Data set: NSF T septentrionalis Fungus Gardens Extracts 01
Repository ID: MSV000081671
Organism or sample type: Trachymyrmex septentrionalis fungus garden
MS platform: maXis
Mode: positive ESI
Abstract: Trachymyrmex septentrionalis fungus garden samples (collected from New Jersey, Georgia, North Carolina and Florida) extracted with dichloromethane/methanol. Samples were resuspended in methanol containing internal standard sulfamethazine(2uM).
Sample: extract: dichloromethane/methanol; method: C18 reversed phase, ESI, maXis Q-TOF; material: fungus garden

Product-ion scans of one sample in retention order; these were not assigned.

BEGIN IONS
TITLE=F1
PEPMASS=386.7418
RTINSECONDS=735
192.956 664
208.932 874
213.954 999
217.140 589
226.938 639
228.974 727
230.988 477
232.936 761
251.970 719
269.985 945
321.207 598
322.230 456
338.205 464
339.218 485
END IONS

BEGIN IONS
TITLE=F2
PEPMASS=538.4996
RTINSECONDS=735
215.954 527
336.781 586
351.052 602
355.147 478
386.472 510
406.994 500
409.462 640
411.811 554
424.478 999
438.719 565
442.476 711
451.055 576
460.772 510
498.506 548
END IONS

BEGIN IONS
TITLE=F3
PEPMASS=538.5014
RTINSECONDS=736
186.946 828
214.915 999
281.998 720
298.839 749
326.195 671
372.193 706
381.744 742
386.476 978
394.731 720
404.492 970
432.475 720
445.070 778
454.729 935
493.126 735
END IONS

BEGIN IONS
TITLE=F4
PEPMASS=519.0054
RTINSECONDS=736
261.126 401
302.826 476
368.978 716
386.473 505
387.763 480
395.484 999
415.449 437
419.779 380
424.478 884
433.486 670
444.489 405
453.011 351
489.980 419
498.486 405
END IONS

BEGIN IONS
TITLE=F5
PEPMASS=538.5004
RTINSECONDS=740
178.889 664
214.920 717
315.802 670
386.468 644
405.760 697
423.754 821
424.469 999
425.384 677
451.497 795
453.751 624
461.734 618
463.472 670
482.993 959
510.497 907
END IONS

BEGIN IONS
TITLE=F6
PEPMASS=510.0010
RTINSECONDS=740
266.122 232
348.987 274
368.967 274
380.848 276
395.479 654
398.986 232
417.002 243
424.472 999
433.476 480
433.983 329
442.486 402
469.155 236
498.480 316
507.497 294
END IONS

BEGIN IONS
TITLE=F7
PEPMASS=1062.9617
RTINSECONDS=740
743.314 103
791.830 124
834.187 128
866.489 167
995.941 272
1005.966 180
1008.344 112
1021.940 373
1022.939 150
1023.976 253
1039.954 999
1040.947 120
1041.948 128
1057.943 335
END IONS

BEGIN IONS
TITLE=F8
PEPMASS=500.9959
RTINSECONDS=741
214.919 666
285.023 707
300.853 679
339.179 781
351.286 748
366.813 625
387.806 693
390.348 822
404.494 679
411.810 999
433.473 646
443.132 700
450.921 639
451.492 646
END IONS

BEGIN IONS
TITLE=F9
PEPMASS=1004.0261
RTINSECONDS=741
255.228 102
448.244 78
480.131 95
572.249 75
734.691 75
777.415 74
789.802 121
848.160 81
885.198 85
923.022 73
943.994 999
945.005 256
976.910 101
1001.940 95
END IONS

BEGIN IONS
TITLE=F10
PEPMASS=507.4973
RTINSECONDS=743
310.783 187
359.777 229
368.982 309
377.973 423
386.476 554
395.480 999
422.469 198
424.487 187
442.985 360
452.006 196
478.395 218
479.479 236
480.481 291
498.489 303
END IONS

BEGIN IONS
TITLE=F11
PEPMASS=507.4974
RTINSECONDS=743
369.243 352
377.977 374
379.281 422
383.319 502
386.476 603
415.287 352
424.499 955
424.981 568
428.743 400
434.764 480
442.485 999
451.497 625
475.421 400
504.224 524
END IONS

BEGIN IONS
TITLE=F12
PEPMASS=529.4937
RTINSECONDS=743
181.857 291
316.160 312
334.849 288
348.975 345
382.264 303
395.481 681
424.479 318
437.335 309
442.489 999
443.245 360
451.486 443
480.536 413
498.493 523
523.302 303
END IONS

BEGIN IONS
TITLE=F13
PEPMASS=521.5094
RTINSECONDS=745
246.969 473
314.150 215
329.355 228
368.966 469
375.844 206
377.994 215
386.476 827
395.487 975
423.482 235
424.472 999
442.484 604
451.488 521
453.479 252
498.492 206
END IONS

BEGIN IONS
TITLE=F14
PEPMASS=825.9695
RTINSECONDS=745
230.898 63
340.143 64
395.334 125
416.913 79
433.098 85
533.932 67
555.903 77
572.208 73
577.978 67
629.654 63
682.083 74
724.696 79
822.023 174
825.971 999
END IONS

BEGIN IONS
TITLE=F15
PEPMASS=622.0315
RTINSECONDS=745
173.069 78
185.896 87
267.943 83
331.218 122
371.204 90
421.121 98
429.675 80
534.410 101
540.003 81
553.742 95
558.011 88
559.033 110
602.022 84
622.027 999
END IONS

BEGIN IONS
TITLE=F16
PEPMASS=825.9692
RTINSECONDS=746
213.951 88
301.917 100
367.181 97
435.769 112
495.766 84
562.770 105
572.144 103
603.888 151
620.668 97
645.263 89
646.770 105
648.664 94
740.306 120
825.964 999
END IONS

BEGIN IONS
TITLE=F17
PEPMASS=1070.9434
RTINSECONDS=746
183.012 227
293.092 201
451.117 203
500.831 172
677.990 221
757.966 203
825.310 184
921.997 330
959.269 265
1011.905 521
1011.960 282
1029.924 999
1030.951 193
1047.923 387
END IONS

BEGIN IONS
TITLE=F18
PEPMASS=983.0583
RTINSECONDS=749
356.061 106
373.015 100
440.339 116
500.938 132
654.151 119
737.040 103
748.671 139
772.793 159
782.570 115
854.563 109
922.011 999
923.018 229
950.007 132
969.477 149
END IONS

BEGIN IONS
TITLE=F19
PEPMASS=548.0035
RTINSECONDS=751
231.175 459
342.932 486
370.457 918
421.045 446
424.777 459
432.458 614
432.781 520
441.511 999
442.482 709
442.993 520
482.979 567
491.950 648
544.888 452
545.961 810
END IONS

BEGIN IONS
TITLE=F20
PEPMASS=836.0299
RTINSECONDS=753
314.051 123
342.083 114
387.067 125
427.834 206
502.837 123
507.905 150
622.755 114
649.683 176
740.603 122
782.791 156
807.998 999
808.222 112
809.004 240
836.033 397
END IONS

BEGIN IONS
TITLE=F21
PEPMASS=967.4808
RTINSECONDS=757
181.065 138
325.104 103
433.918 129
509.150 117
519.508 120
659.981 151
682.941 98
740.634 119
745.603 98
784.739 116
922.010 999
923.019 161
924.031 193
949.014 102
END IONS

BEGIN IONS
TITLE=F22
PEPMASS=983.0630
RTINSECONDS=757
210.976 97
225.039 92
357.076 84
517.877 67
571.038 79
703.161 97
730.693 82
774.696 69
821.853 67
922.015 999
923.023 361
923.625 76
944.012 112
944.983 77
END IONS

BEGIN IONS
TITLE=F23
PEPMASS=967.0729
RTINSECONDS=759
225.043 156
528.933 128
544.260 129
652.768 143
676.973 109
697.411 110
749.583 104
767.469 109
775.722 164
863.941 118
922.004 999
923.008 150
924.023 113
950.496 132
END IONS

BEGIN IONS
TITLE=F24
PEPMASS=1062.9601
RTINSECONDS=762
251.131 174
463.452 194
482.294 177
672.736 161
729.262 175
863.893 205
922.008 237
977.954 219
1006.019 166
1021.945 999
1022.938 221
1037.919 174
1039.949 656
1040.954 217
END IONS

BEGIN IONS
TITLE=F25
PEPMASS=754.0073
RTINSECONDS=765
336.038 178
365.091 121
380.964 117
410.337 146
440.359 140
459.141 121
471.905 167
485.988 142
517.227 157
544.965 155
576.094 169
588.838 155
711.955 999
713.957 427
END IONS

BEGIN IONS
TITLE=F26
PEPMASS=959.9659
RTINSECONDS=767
326.931 154
337.105 146
376.412 195
395.835 267
471.887 140
503.113 217
521.693 158
529.032 154
550.083 175
617.393 205
902.021 397
922.024 301
923.011 174
957.991 999
END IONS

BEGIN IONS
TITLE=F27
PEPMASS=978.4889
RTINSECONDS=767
419.861 143
435.022 151
445.903 108
460.520 150
475.395 130
708.807 135
743.921 198
790.013 123
824.594 135
879.569 143
888.815 111
922.008 999
949.982 136
966.976 124
END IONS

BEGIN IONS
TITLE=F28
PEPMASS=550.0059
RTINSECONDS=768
239.089 527
266.942 521
270.007 583
310.942 999
315.988 478
365.979 614
375.133 527
421.487 596
442.486 515
447.422 707
448.934 502
450.471 664
473.998 739
485.036 540
END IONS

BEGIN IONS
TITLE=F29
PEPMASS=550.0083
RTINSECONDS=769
186.948 909
288.002 539
296.917 919
352.915 899
362.842 470
408.450 689
454.937 529
457.263 999
462.973 480
479.490 879
496.760 539
521.166 629
543.901 480
546.014 889
END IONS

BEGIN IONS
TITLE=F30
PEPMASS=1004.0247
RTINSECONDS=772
436.891 108
468.893 73
518.192 68
520.811 86
547.520 108
578.021 91
678.930 81
797.183 73
842.567 86
922.020 84
943.998 999
944.993 273
945.848 69
946.001 141
END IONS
